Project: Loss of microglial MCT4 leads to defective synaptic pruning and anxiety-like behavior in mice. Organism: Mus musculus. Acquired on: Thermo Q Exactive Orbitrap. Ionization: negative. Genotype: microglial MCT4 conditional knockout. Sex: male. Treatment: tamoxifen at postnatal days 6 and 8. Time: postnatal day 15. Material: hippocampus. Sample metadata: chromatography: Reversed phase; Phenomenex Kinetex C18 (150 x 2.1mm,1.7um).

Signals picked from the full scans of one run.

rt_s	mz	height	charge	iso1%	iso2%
234	274.872	9.2e4	-	-	-
234	137.939	6.1e4	-	-	-
234	259.022	4.4e4	-	-	-
234	241.217	2.0e4	-	-	-
234	323.028	1.9e4	-	-	-
234	348.043	1.9e4	-	-	-
234	175.945	1.5e4	-	-	-
234	194.896	1.2e4	-	-	-
234	80.973	1.1e4	-	-	-
234	345.024	9.4e3	-	-	-
234	200.942	9.1e3	-	-	-
234	322.839	9.0e3	-	-	-
234	278.809	6.2e3	-	-	-
234	419.987	6.0e3	-	-	-
234	318.777	1.9e4	-	-	-
234	215.859	1.7e4	-	-	-
234	322.044	7.6e3	-	-	-
234	302.826	7.1e3	-	-	-
234	315.784	7.0e3	-	-	-
235	176.935	6.4e4	-	-	-
235	317.779	4.8e4	-	-	-
235	426.021	1.8e4	-	-	-
235	445.016	8.0e3	-	-	-
235	134.942	6.5e3	-	-	-
235	230.529	5.5e3	-	-	-
235	352.893	5.2e3	-	-	-
235	110.023	5.2e3	-	-	-
235	108.055	4.6e3	-	-	-
235	254.913	1.8e4	-	-	-
235	319.043	1.1e4	-	-	-
235	306.076	7.6e3	-	-	-
235	376.029	5.2e3	-	-	-
236	132.945	2.0e4	-	-	-
236	275.871	1.6e4	-	-	-
236	234.941	1.5e4	-	-	-
236	318.836	1.2e4	-	-	-
236	237.988	1.1e4	-	-	-
236	314.838	9.1e3	-	-	-
236	100.990	6.5e3	-	-	-
236	191.019	7.0e4	-	-	-
236	171.005	6.5e4	-	-	-
236	194.945	6.2e4	-	-	-
236	346.055	5.8e4	1	10	-
236	136.897	3.3e4	-	-	-
236	98.972	2.2e4	-	-	-
236	374.796	1.9e4	1	38	-
236	125.899	1.8e4	-	-	-
236	229.011	1.7e4	-	-	-
236	135.030	1.5e4	-	-	-
236	112.050	1.5e4	-	-	-
236	110.984	1.3e4	-	-	-
236	239.860	1.2e4	-	-	-
236	232.939	1.2e4	-	-	-
236	338.988	9.3e3	-	-	-
236	216.864	7.2e3	-	-	-
236	104.034	5.9e3	-	-	-
236	316.836	5.7e3	-	-	-
236	162.099	5.5e3	-	-	-
236	116.936	4.6e3	-	-	-
236	197.894	3.7e4	-	-	-
236	276.820	2.2e4	-	-	-
236	242.859	1.8e4	-	-	-
236	320.836	1.6e4	-	-	-
236	216.928	1.4e4	-	-	-
236	240.858	1.3e4	-	-	-
236	270.931	7.9e3	-	-	-
237	299.825	5.7e3	-	-	-
237	370.813	5.6e3	-	-	-
237	241.059	6.5e3	-	-	-
237	235.871	5.4e3	-	-	-
237	306.939	3.8e3	-	-	-
238	176.942	9.9e3	-	-	-
238	294.848	7.6e3	-	-	-
238	244.861	7.4e3	-	-	-
238	153.021	4.7e3	-	-	-
238	157.061	4.8e3	-	-	-
239	125.899	1.5e4	-	-	-
239	180.899	1.5e4	-	-	-
239	298.818	6.9e3	-	-	-
239	403.008	4.7e3	-	-	-
239	185.081	4.6e3	-	-	-
239	135.029	1.3e4	-	-	-
239	97.974	6.6e3	-	-	-
239	214.939	6.4e3	-	-	-
239	119.923	5.5e3	-	-	-
239	131.016	3.9e3	-	-	-
240	277.820	7.0e3	-	-	-
240	216.944	4.9e3	-	-	-
240	138.018	4.7e3	-	-	-
240	292.946	6.1e3	-	-	-
240	353.882	5.4e3	-	-	-
240	144.976	1.8e4	-	-	-
240	162.018	4.6e3	-	-	-
241	136.963	9.8e3	-	-	-
241	394.866	3.9e3	-	-	-
242	82.028	7.9e4	-	-	-
242	135.030	1.1e4	-	-	-
242	216.861	6.9e3	-	-	-
242	306.990	5.0e3	-	-	-
242	85.006	4.7e3	-	-	-
242	158.897	4.0e3	-	-	-
242	175.952	4.0e3	-	-	-
242	134.889	1.5e4	-	-	-
243	273.966	7.8e4	1	11	-
243	116.932	4.0e4	-	-	-
243	244.939	2.8e4	-	-	-
243	156.958	1.1e4	-	-	-
243	142.981	7.1e3	-	-	-
243	354.881	5.4e3	-	-	-
243	350.883	5.2e3	-	-	-
243	242.867	4.5e3	-	-	-
243	261.819	4.2e3	-	-	-
243	151.039	4.1e3	-	-	-
243	208.108	3.6e3	-	-	-
243	95.951	3.6e3	-	-	-
243	213.185	3.5e3	-	-	-
243	370.866	3.4e3	-	-	-
243	125.059	3.4e3	-	-	-
243	356.881	6.9e3	-	-	-
243	158.949	6.8e3	-	-	-
243	100.990	4.6e3	-	-	-
244	112.954	7.7e3	-	-	-
244	105.018	5.0e3	-	-	-
244	143.914	2.9e3	-	-	-
245	104.034	5.5e3	-	-	-
245	228.063	3.6e3	-	-	-
245	354.061	2.9e3	-	-	-
245	335.796	1.2e4	-	-	-
245	332.802	5.2e3	-	-	-
245	78.965	5.0e3	-	-	-
245	292.890	4.8e3	-	-	-
246	399.762	8.3e3	-	-	-
246	294.885	4.4e3	-	-	-
246	100.967	5.3e3	-	-	-
246	162.018	4.6e3	-	-	-
247	337.796	8.9e4	-	-	-
247	334.797	7.5e4	-	-	-
247	339.796	6.7e4	-	-	-
247	336.795	4.6e4	-	-	-
247	398.761	1.2e4	-	-	-
247	397.762	1.2e4	-	-	-
247	290.893	7.2e3	-	-	-
247	237.915	4.5e3	-	-	-
247	199.133	4.3e3	-	-	-
247	139.039	4.2e3	-	-	-
247	188.887	3.8e3	-	-	-
247	149.059	3.8e3	-	-	-
247	78.965	3.7e3	-	-	-
247	338.794	9.6e4	-	-	-
247	118.040	1.9e4	-	-	-
247	116.933	1.8e4	-	-	-
247	145.051	1.6e4	-	-	-
247	194.895	1.3e4	-	-	-
247	394.764	7.6e3	-	-	-
247	194.917	5.5e3	-	-	-
247	319.918	4.5e3	-	-	-
247	344.795	4.0e3	-	-	-
247	233.978	3.5e3	-	-	-
247	83.049	3.3e3	-	-	-
248	400.762	1.4e4	-	-	-
248	396.761	7.1e3	-	-	-
248	147.066	6.8e3	-	-	-
248	299.911	4.2e3	-	-	-
248	153.021	3.8e3	-	-	-
248	141.984	1.1e4	-	-	-
248	169.086	4.5e3	-	-	-
248	111.044	3.2e3	-	-	-
249	317.922	1.2e4	-	-	-
249	171.066	7.2e3	-	-	-
249	144.055	7.0e3	-	-	-
249	193.910	5.8e3	-	-	-
249	134.071	5.4e3	-	-	-
249	190.887	5.3e3	-	-	-
249	136.039	4.9e3	-	-	-
249	197.909	4.3e3	-	-	-
249	107.037	4.2e3	-	-	-
249	153.066	4.0e3	-	-	-
249	115.029	3.3e3	-	-	-
249	132.055	3.1e4	-	-	-
249	107.035	2.3e4	-	-	-
249	157.051	8.4e3	-	-	-
249	108.055	7.5e3	-	-	-
249	128.958	7.1e3	-	-	-
249	210.930	6.9e3	-	-	-
249	235.953	6.1e3	-	-	-
249	93.044	3.4e3	-	-	-
250	155.007	3.9e3	-	-	-
250	130.094	3.0e3	-	-	-
250	273.883	3.0e4	-	-	-
250	144.922	8.5e3	-	-	-
250	270.888	6.5e3	-	-	-
250	155.106	4.9e3	-	-	-
251	107.043	2.0e4	-	-	-
251	121.050	9.0e3	-	-	-
251	146.071	7.1e3	-	-	-
251	274.906	7.0e3	-	-	-
251	200.910	6.8e3	-	-	-
251	173.045	5.2e3	-	-	-
251	151.061	4.5e3	-	-	-
251	177.077	4.5e3	-	-	-
251	145.889	3.6e3	-	-	-
252	178.972	3.8e4	-	-	-
252	184.874	9.8e3	-	-	-
252	369.021	7.7e3	-	-	-
252	278.931	5.3e3	-	-	-
252	86.023	7.8e4	-	-	-
252	156.920	2.8e4	-	-	-
252	196.928	1.4e4	-	-	-
252	168.027	1.2e4	-	-	-
252	180.972	6.7e3	-	-	-
252	196.022	6.6e3	-	-	-
252	276.942	6.6e3	-	-	-
252	164.977	6.2e3	-	-	-
252	150.961	6.1e3	-	-	-
252	184.915	5.7e3	-	-	-
252	154.927	5.4e3	-	-	-
252	246.959	4.3e3	-	-	-
252	255.960	3.9e3	-	-	-
252	322.948	3.3e3	-	-	-
252	336.964	3.2e3	-	-	-
252	187.061	2.9e3	-	-	-
253	164.956	3.5e4	-	-	-
253	152.977	3.5e4	-	-	-
253	209.003	1.6e4	-	-	-
253	194.988	1.5e4	-	-	-
253	142.995	1.2e4	-	-	-
253	118.950	1.2e4	-	-	-
253	200.944	1.2e4	-	-	-
253	136.961	1.1e4	-	-	-
253	116.971	1.1e4	-	-	-
253	138.909	1.0e4	-	-	-
253	146.965	1.0e4	-	-	-
253	128.979	9.6e3	-	-	-
253	244.970	8.5e3	-	-	-
253	102.955	7.6e3	-	-	-
253	256.926	7.2e3	-	-	-
253	234.981	6.3e3	-	-	-
253	166.956	6.3e3	-	-	-
253	258.942	6.2e3	-	-	-
253	256.957	5.7e3	-	-	-
253	181.875	5.6e3	-	-	-
253	276.991	5.3e3	-	-	-
253	198.931	4.8e3	-	-	-
253	300.952	4.1e3	-	-	-
253	114.988	3.6e3	-	-	-
253	162.959	5.0e4	-	-	-
253	142.019	4.6e4	-	-	-
253	166.992	4.3e4	-	-	-
253	204.970	3.4e4	-	-	-
253	181.008	3.3e4	-	-	-
253	190.954	3.2e4	-	-	-
253	156.954	2.8e4	-	-	-
253	218.949	2.8e4	-	-	-
253	232.965	2.6e4	-	-	-
253	198.965	2.1e4	-	-	-
253	228.931	1.8e4	-	-	-
253	223.019	1.5e4	-	-	-
253	178.978	1.4e4	-	-	-
253	164.963	1.3e4	-	-	-
253	200.954	1.2e4	-	-	-
253	262.852	1.1e4	-	-	-
253	220.913	9.8e3	-	-	-
253	163.966	9.6e3	-	-	-
253	206.897	9.3e3	-	-	-
253	270.942	9.1e3	-	-	-
253	168.972	7.7e3	-	-	-
253	141.010	7.6e3	-	-	-
253	260.975	7.2e3	-	-	-
253	224.915	6.2e3	-	-	-
253	182.874	5.9e3	-	-	-
253	262.927	5.7e3	-	-	-
253	291.007	5.7e3	-	-	-
253	207.998	5.5e3	-	-	-
253	138.997	5.3e3	-	-	-
253	222.014	5.1e3	-	-	-
253	272.958	4.7e3	-	-	-
253	222.926	4.7e3	-	-	-
253	286.973	4.3e3	-	-	-
253	268.941	3.1e3	-	-	-
254	184.949	2.5e4	-	-	-
254	188.938	2.3e4	-	-	-
254	214.939	1.7e4	-	-	-
254	178.902	1.5e4	-	-	-
254	246.981	1.4e4	-	-	-
254	142.974	1.2e4	-	-	-
254	152.938	1.0e4	-	-	-
254	135.030	8.7e3	-	-	-
254	260.852	8.0e3	-	-	-
254	259.853	7.9e3	-	-	-
254	136.967	6.7e3	-	-	-
254	186.938	6.5e3	-	-	-
254	236.921	5.7e3	-	-	-
254	180.925	4.6e3	-	-	-
254	258.852	4.6e3	-	-	-
254	244.874	4.3e3	-	-	-
254	262.976	3.9e3	-	-	-
254	183.875	3.8e3	-	-	-
254	248.996	3.7e3	-	-	-
254	351.860	3.7e3	-	-	-
254	268.924	3.6e3	-	-	-
254	157.920	3.6e3	-	-	-
254	248.960	3.8e3	-	-	-
254	322.873	3.6e3	-	-	-
255	254.961	3.7e4	-	-	-
255	143.020	7.3e3	-	-	-
255	158.943	6.4e3	-	-	-
255	314.927	6.0e3	-	-	-
255	233.923	4.8e3	-	-	-
255	334.896	3.4e3	-	-	-
255	113.987	7.6e3	-	-	-
255	230.955	5.9e3	-	-	-
255	258.986	4.9e3	-	-	-
255	300.912	4.5e3	-	-	-
255	78.965	3.2e3	-	-	-
256	227.004	4.1e3	-	-	-
256	174.933	3.7e3	-	-	-
256	180.951	3.6e3	-	-	-
256	193.072	5.2e3	-	-	-
256	261.853	4.0e3	-	-	-
256	154.011	3.7e3	-	-	-
257	256.854	7.3e3	-	-	-
257	242.941	5.5e3	-	-	-
257	178.876	4.9e3	-	-	-
257	234.932	4.8e3	-	-	-
257	191.056	4.1e3	-	-	-
257	96.965	4.0e3	-	-	-
257	206.949	3.6e3	-	-	-
257	175.952	3.1e3	-	-	-
257	210.900	3.0e3	-	-	-
257	135.030	1.0e4	-	-	-
257	180.874	3.7e3	-	-	-
258	95.979	9.1e4	-	-	-
258	129.065	4.1e3	-	-	-
258	176.942	3.7e3	-	-	-
258	182.056	3.4e3	-	-	-
258	162.899	3.2e3	-	-	-
258	187.888	3.2e3	-	-	-
259	94.976	1.2e4	-	-	-
259	264.854	5.4e3	-	-	-
259	354.852	4.3e3	-	-	-
259	137.023	3.8e3	-	-	-
259	96.971	3.6e3	-	-	-
259	184.889	3.3e3	-	-	-
259	93.044	3.2e3	-	-	-
259	236.860	2.9e3	-	-	-
259	189.077	5.1e3	-	-	-
259	123.038	3.5e3	-	-	-
259	195.938	3.4e3	-	-	-
259	187.061	3.4e3	-	-	-
260	100.998	4.5e4	-	-	-
260	80.000	5.7e3	-	-	-
260	290.893	3.6e3	-	-	-
260	176.928	3.6e3	-	-	-
260	82.016	3.2e3	-	-	-
261	162.887	8.8e3	-	-	-
261	183.076	3.6e3	-	-	-
261	142.061	3.5e3	-	-	-
261	227.004	5.7e3	-	-	-
262	145.061	4.1e3	-	-	-
262	96.044	3.4e3	-	-	-
262	114.055	3.2e3	-	-	-
263	206.949	2.9e3	-	-	-
264	146.071	3.8e3	-	-	-
264	162.018	3.5e3	-	-	-
264	233.924	3.2e3	-	-	-
264	191.056	2.9e3	-	-	-
264	95.979	9.3e4	-	-	-
264	161.889	7.7e3	-	-	-
264	173.081	4.4e3	-	-	-
264	177.040	3.9e3	-	-	-
264	318.847	3.5e3	-	-	-
264	130.956	3.4e3	-	-	-
264	151.061	3.4e3	-	-	-
264	154.050	3.4e3	-	-	-
264	262.927	3.1e3	-	-	-
264	83.049	3.0e3	-	-	-
264	96.965	2.8e3	-	-	-
265	91.029	9.6e4	-	-	-
265	103.013	6.7e4	-	-	-
265	254.864	5.1e3	-	-	-
265	339.796	4.7e3	-	-	-
265	354.852	4.5e3	-	-	-
265	153.021	3.9e3	-	-	-
265	198.931	3.0e3	-	-	-
265	351.860	3.6e3	-	-	-
267	337.796	6.4e3	-	-	-
267	115.002	4.8e3	-	-	-
267	264.854	3.0e3	-	-	-
267	80.000	5.6e3	-	-	-
268	255.960	3.1e3	-	-	-
268	162.102	4.1e3	-	-	-
268	165.040	3.7e3	-	-	-
268	217.988	3.0e3	-	-	-
269	162.888	5.4e3	-	-	-
269	250.866	3.7e3	-	-	-
269	161.912	3.2e3	-	-	-
269	187.888	3.0e3	-	-	-
269	266.862	2.9e3	-	-	-
269	145.086	4.2e3	-	-	-
269	233.978	3.3e3	-	-	-
